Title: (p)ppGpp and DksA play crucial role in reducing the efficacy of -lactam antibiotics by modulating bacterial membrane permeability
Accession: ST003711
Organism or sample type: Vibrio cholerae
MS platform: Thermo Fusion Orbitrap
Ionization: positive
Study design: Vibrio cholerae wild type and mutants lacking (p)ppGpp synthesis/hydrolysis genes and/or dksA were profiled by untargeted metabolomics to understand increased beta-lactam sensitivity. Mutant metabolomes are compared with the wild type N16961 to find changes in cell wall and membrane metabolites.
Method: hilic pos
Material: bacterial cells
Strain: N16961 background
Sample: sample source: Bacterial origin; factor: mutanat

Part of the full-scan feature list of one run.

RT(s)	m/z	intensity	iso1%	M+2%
307	820.6722	9.4e3	-	-
307	805.7342	9.4e3	-	-
307	857.5755	9.2e3	-	-
307	802.7758	9.1e3	-	-
307	826.6637	8.7e3	-	-
307	841.6013	8.4e3	-	-
307	887.4549	8.2e3	-	-
307	863.5670	7.7e3	-	-
307	847.5928	7.5e3	-	-
307	884.4966	6.9e3	-	-
307	172.8514	6.6e3	-	-
307	450.6107	6.0e3	-	-
307	362.9740	5.5e3	-	-
307	173.5418	5.3e3	-	-
307	871.4807	4.5e3	-	-
308	836.6464	1.3e4	-	-
308	297.2398	1.2e4	-	-
308	100.1122	9.7e3	-	-
308	433.2417	9.3e3	-	-
308	323.2987	8.6e3	-	-
308	880.5022	8.1e3	-	-
308	374.6556	7.3e3	-	-
308	302.7456	7.0e3	-	-
308	122.0965	6.8e3	-	-
308	694.3741	6.8e3	-	-
308	906.3872	6.7e3	-	-
308	862.5308	6.6e3	-	-
308	296.7286	6.5e3	-	-
308	347.7358	6.3e3	-	-
308	869.4831	5.4e3	-	-
308	191.1040	5.2e3	-	-
310	144.1020	4.5e4	-	-
310	320.7167	3.6e4	-	-
310	396.6466	2.5e4	-	-
310	116.8910	1.7e4	-	-
310	117.1387	1.7e4	-	-
310	226.1914	1.6e4	-	-
310	544.5118	1.5e4	-	-
310	378.6753	1.3e4	-	-
310	134.1176	1.1e4	-	-
310	466.5847	1.1e4	-	-
310	864.5282	9.9e3	-	-
310	292.2200	9.6e3	-	-
310	558.4885	9.5e3	-	-
310	885.4574	9.3e3	-	-
310	482.5587	8.4e3	-	-
310	376.6782	8.3e3	-	-
310	142.1340	8.0e3	-	-
310	456.6026	7.4e3	-	-
310	277.0198	6.6e3	-	-
310	119.0834	6.5e3	-	-
310	350.9523	6.3e3	-	-
310	266.7532	6.3e3	-	-
310	167.1179	6.1e3	-	-
310	636.4157	5.5e3	-	-
310	495.6008	5.3e3	-	-
312	360.2130	6.4e4	14	-
312	219.1340	4.2e4	-	-
312	115.0867	1.2e4	-	-
312	452.3219	7.6e3	-	-
312	421.6684	7.4e3	-	-
312	604.4675	7.3e3	-	-
312	446.5910	6.7e3	-	-
312	183.1492	6.0e3	-	-
312	676.4029	5.8e3	-	-
312	850.5510	5.6e3	-	-
312	236.1572	5.4e3	-	-
312	315.1916	5.3e3	-	-
312	104.0707	4.4e3	-	-
314	229.1547	7.3e4	11	-
314	481.4001	5.7e4	34	-
314	113.1074	3.6e4	-	-
314	140.0683	1.8e4	-	-
314	454.6052	1.3e4	-	-
314	298.7258	1.1e4	-	-
314	324.7115	8.1e3	-	-
314	562.4832	8.1e3	-	-
314	901.4317	6.8e3	-	-
314	448.5882	6.7e3	-	-
314	678.4002	5.6e3	-	-
314	309.2466	5.5e3	-	-
314	395.2928	5.0e3	-	-
314	450.5856	4.7e3	-	-
316	288.2778	4.7e4	29	-
316	133.0319	4.5e4	-	-
316	293.2700	3.1e4	-	-
316	394.6493	3.0e4	-	-
316	102.0373	2.1e4	-	-
316	172.1696	1.6e4	-	-
316	104.0530	1.4e4	-	-
316	260.1606	1.2e4	-	-
316	313.1143	1.2e4	-	-
316	528.5378	9.8e3	-	-
316	435.4422	7.6e3	-	-
316	474.5740	7.1e3	-	-
316	548.5064	6.4e3	-	-
316	299.9028	5.7e3	-	-
316	152.0707	4.8e3	-	-
316	304.8460	4.8e3	-	-
317	517.1432	6.2e4	21	-
317	148.0427	3.1e4	-	-
317	555.0990	1.9e4	-	-
317	501.1693	1.3e4	-	-
317	339.2755	9.3e3	-	-
317	398.1689	8.4e3	-	-
317	629.0317	7.5e3	-	-
317	903.4284	7.0e3	-	-
317	188.1281	6.9e3	-	-
317	173.1285	6.7e3	-	-
317	922.3608	6.0e3	-	-
317	356.6846	5.6e3	-	-
317	539.1253	5.5e3	-	-
317	890.4131	5.5e3	-	-
317	827.6248	4.7e3	-	-
319	318.7196	2.5e4	-	-
319	152.1070	9.8e3	-	-
319	304.7428	9.7e3	-	-
319	189.8900	9.6e3	-	-
319	882.4993	9.1e3	-	-
319	372.6585	7.9e3	-	-
319	883.4602	7.0e3	-	-
319	191.8871	6.7e3	-	-
319	212.1394	6.2e3	-	-
319	868.5223	6.2e3	-	-
321	162.0761	3.9e4	-	-
321	207.0798	1.3e4	-	-
321	158.1176	8.8e3	-	-
321	224.7931	8.2e3	-	-
321	634.4185	7.6e3	-	-
321	189.1234	7.4e3	-	-
321	525.2807	6.6e3	-	-
321	522.5209	6.5e3	-	-
321	134.0812	5.9e3	-	-
321	382.6700	5.1e3	-	-
323	322.7140	2.4e4	-	-
323	542.5145	1.4e4	-	-
323	461.4578	1.2e4	-	-
323	292.8576	1.0e4	-	-
323	618.4445	9.9e3	-	-
323	222.7960	8.6e3	-	-
323	380.6726	8.3e3	-	-
323	530.5352	7.4e3	-	-
323	345.7385	6.4e3	-	-
323	437.6424	6.1e3	-	-
323	155.1179	5.9e3	-	-
323	506.5467	5.8e3	-	-
323	344.7991	5.6e3	-	-
323	125.1074	4.9e3	-	-
325	364.7928	1.7e4	-	-
325	452.6079	1.3e4	-	-
325	526.5406	9.0e3	-	-
325	620.4416	8.6e3	-	-
325	363.7098	8.1e3	-	-
325	616.4472	7.6e3	-	-
325	342.8019	7.3e3	-	-
325	409.2717	7.3e3	-	-
325	572.6138	7.1e3	-	-
325	196.9438	7.0e3	-	-
325	130.0500	6.9e3	-	-
325	664.5176	6.1e3	-	-
325	458.6942	5.9e3	-	-
325	662.5202	5.5e3	-	-
325	632.4211	5.4e3	-	-
325	528.6320	5.4e3	-	-
325	353.1476	4.9e3	-	-
325	365.7072	4.9e3	-	-
325	418.7318	4.7e3	-	-
326	199.1805	4.9e4	12	-
326	433.4266	2.0e4	-	-
326	138.0550	1.4e4	-	-
326	454.6994	1.0e4	-	-
326	167.0485	1.0e4	-	-
326	588.5879	8.9e3	-	-
326	590.5853	8.4e3	-	-
326	514.6552	7.2e3	-	-
326	516.6527	7.0e3	-	-
326	246.1449	6.3e3	-	-
326	329.1725	6.3e3	-	-
326	384.7618	6.1e3	-	-
326	427.3783	5.5e3	-	-
326	416.7346	5.2e3	-	-
326	269.2112	4.8e3	-	-
326	490.5481	4.6e3	-	-
328	148.0969	4.1e4	-	-
328	277.0619	4.0e4	-	-
328	148.0605	3.3e4	-	-
328	463.4734	2.2e4	-	-
328	364.8538	1.9e4	-	-
328	315.0178	1.3e4	-	-
328	537.2404	1.3e4	-	-
328	198.0761	9.2e3	-	-
328	155.0815	8.3e3	-	-
328	234.8997	8.0e3	-	-
328	730.1666	7.7e3	-	-
328	188.1645	7.2e3	-	-
328	118.1227	7.0e3	-	-
328	368.7878	6.8e3	-	-
328	205.0859	6.8e3	-	-
328	350.8160	6.8e3	-	-
328	422.7514	5.4e3	-	-
